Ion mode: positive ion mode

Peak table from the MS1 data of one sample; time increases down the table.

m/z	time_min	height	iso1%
813.098	4.40	1.6e1	-
665.074	4.41	2.9e1	-
345.148	4.41	3.4e1	-
841.117	4.42	5.6e1	-
1271.292	4.42	4.9e1	-
1465.271	4.42	4.6e1	67
801.169	4.42	4.6e1	69
809.165	4.42	4.5e1	-
663.122	4.42	3.9e1	-
840.097	4.42	3.5e1	-
143.101	4.42	2.2e1	-
785.176	4.43	4.4e1	-
680.094	4.44	4.3e1	-
373.233	4.44	3.4e1	-
518.209	4.44	1.9e1	-
579.157	4.45	6.8e1	-
177.052	4.45	2.0e1	-
804.098	4.46	1.7e1	-
468.234	4.46	4.7e1	-
128.945	4.46	3.6e1	-
577.137	4.46	3.4e1	41
209.072	4.46	3.2e1	-
155.026	4.46	1.8e1	-
130.964	4.48	4.9e1	-
346.227	4.49	2.7e1	-
449.098	4.49	1.3e1	-
737.050	4.50	7.2e1	-
736.725	4.50	6.1e1	-
497.211	4.50	3.4e1	-
484.223	4.51	3.6e1	-
111.981	4.51	1.9e1	-
145.929	4.51	1.7e1	-
682.126	4.54	6.6e1	-
627.180	4.54	5.0e1	-
777.062	4.54	3.4e1	-
201.122	4.55	1.6e1	-
668.147	4.56	1.4e1	-
480.214	4.57	4.3e1	-
609.176	4.58	6.6e1	-
789.183	4.58	2.1e1	-
115.963	4.59	1.4e1	-
169.977	4.59	1.4e1	-
462.259	4.61	3.2e1	-
342.212	4.62	5.5e1	-
363.137	4.62	4.6e1	-
163.130	4.63	5.2e1	-
356.222	4.63	5.0e1	-
169.972	4.63	1.3e1	-
756.303	4.64	3.4e1	-
670.156	4.65	3.5e1	-
554.211	4.65	2.8e1	-
179.065	4.65	1.3e1	-
137.057	4.66	5.7e1	-
175.073	4.66	1.5e1	-
157.994	4.68	1.3e1	-
597.136	4.68	2.2e1	-
856.173	4.68	1.4e1	-
165.053	4.69	8.1e1	-
702.252	4.69	2.2e1	-
607.150	4.69	1.8e1	-
540.237	4.70	4.5e1	-
374.997	4.70	2.7e1	-
263.084	4.71	3.2e1	-
371.130	4.72	2.1e1	-
709.217	4.74	4.8e1	-
963.272	4.74	1.3e1	-
735.887	4.75	3.0e1	-
344.256	4.77	3.2e1	-
627.283	4.79	1.6e1	-
186.951	4.81	3.3e1	-
393.203	4.81	1.8e1	-
225.074	4.82	2.9e1	-
159.962	4.82	1.3e1	-
165.051	4.84	4.6e1	-
110.015	4.84	1.4e1	-
417.164	4.85	5.3e1	-
758.352	4.85	3.3e1	-
809.398	4.85	1.8e1	-
855.120	4.85	6.9e1	-
833.183	4.85	2.9e1	-
828.140	4.85	2.9e1	-
854.123	4.86	5.0e1	-
813.161	4.86	2.9e1	-
817.205	4.86	1.7e1	-
209.148	4.86	1.7e1	-
1572.397	4.87	8.0e1	-
763.176	4.87	4.7e1	41
1624.311	4.87	4.7e1	-
1565.321	4.87	4.1e1	-
195.060	4.87	3.0e1	-
1264.321	4.88	4.4e1	-
1563.370	4.88	2.4e1	-
809.154	4.89	3.3e1	-
799.179	4.89	2.4e1	-
810.142	4.89	2.2e1	-
1256.233	4.89	1.6e1	-
648.063	4.90	4.4e1	-
413.058	4.90	3.4e1	-
797.653	4.90	4.6e1	95
341.134	4.90	1.8e1	-
341.127	4.92	1.4e1	-
186.954	4.94	3.0e1	-
366.202	4.94	2.5e1	-
219.102	4.94	1.8e1	-
389.137	4.95	5.3e1	-
141.952	4.96	2.9e1	-
580.149	4.97	1.9e1	-
495.125	4.98	4.9e1	-
111.979	4.98	1.4e1	-
347.067	4.99	6.0e1	-
787.209	5.00	2.0e1	-
515.179	5.01	5.7e1	-
534.199	5.02	4.6e1	-
111.016	5.02	4.2e1	-
524.239	5.02	1.6e1	-
112.012	5.02	1.4e1	-
738.084	5.03	2.6e1	-
801.216	5.05	4.4e1	-
701.167	5.05	2.8e1	-
610.180	5.06	5.3e1	-
590.192	5.07	5.1e1	-
677.111	5.07	1.6e1	-
673.197	5.07	1.3e1	-
606.171	5.07	3.0e1	-
341.136	5.07	2.7e1	-
157.999	5.08	1.4e1	-
347.071	5.09	7.6e1	-
579.157	5.09	6.0e1	-
130.965	5.09	5.4e1	-
186.957	5.09	2.7e1	-
111.980	5.10	2.1e1	-
561.173	5.11	1.9e1	-
442.222	5.12	3.3e1	-
537.231	5.12	1.6e1	-
113.962	5.12	5.3e1	-
177.049	5.12	3.1e1	-
463.144	5.12	1.9e1	-
317.024	5.13	6.0e1	-
112.013	5.13	1.5e1	-
552.245	5.14	5.0e1	-
763.154	5.14	2.2e1	-
114.968	5.14	1.4e1	-
787.195	5.15	5.6e1	-
159.961	5.16	1.4e1	-
793.174	5.17	2.7e1	-
799.150	5.18	7.5e1	-
141.954	5.18	2.5e1	-
607.151	5.18	2.4e1	-
111.983	5.19	1.9e1	-
451.125	5.19	1.6e1	-
110.014	5.19	1.6e1	-
115.966	5.19	1.4e1	-
938.307	5.19	1.3e1	-
503.185	5.20	5.3e1	-
113.964	5.20	4.5e1	-
393.179	5.23	4.7e1	-
209.151	5.23	4.7e1	-
191.139	5.23	3.1e1	-
123.042	5.23	3.7e1	-
937.249	5.23	2.0e1	-
105.030	5.24	5.2e1	-
802.235	5.24	2.4e1	-
743.226	5.25	2.6e1	-
141.960	5.25	2.1e1	-
128.946	5.26	5.0e1	-
401.145	5.26	3.6e1	-
115.961	5.26	1.5e1	-
112.014	5.28	1.5e1	-
1531.275	5.29	4.4e1	-
332.086	5.29	1.6e1	-
588.068	5.30	7.5e1	-
525.115	5.30	3.9e1	-
590.070	5.30	3.3e1	-
1041.182	5.30	2.7e1	-
757.184	5.31	6.3e1	-
592.036	5.31	5.5e1	-
830.167	5.31	5.3e1	-
469.033	5.31	2.5e1	-
831.188	5.32	1.6e1	-
508.103	5.33	2.5e1	-
845.205	5.34	4.9e1	-
141.957	5.34	3.1e1	-
846.195	5.34	2.1e1	-
195.136	5.35	5.8e1	-
402.246	5.35	3.0e1	-
307.083	5.35	1.6e1	-
133.098	5.36	8.1e1	-
416.255	5.36	3.7e1	-
149.127	5.36	2.9e1	-
425.117	5.36	1.6e1	-
253.143	5.36	1.4e1	-
177.117	5.37	1.9e1	-
835.239	5.39	6.1e1	-
112.016	5.39	1.8e1	-
115.960	5.41	1.5e1	-
347.071	5.42	1.6e1	-
520.221	5.43	5.6e1	-
111.014	5.43	4.5e1	-
521.219	5.43	3.4e1	-
111.983	5.43	2.4e1	-
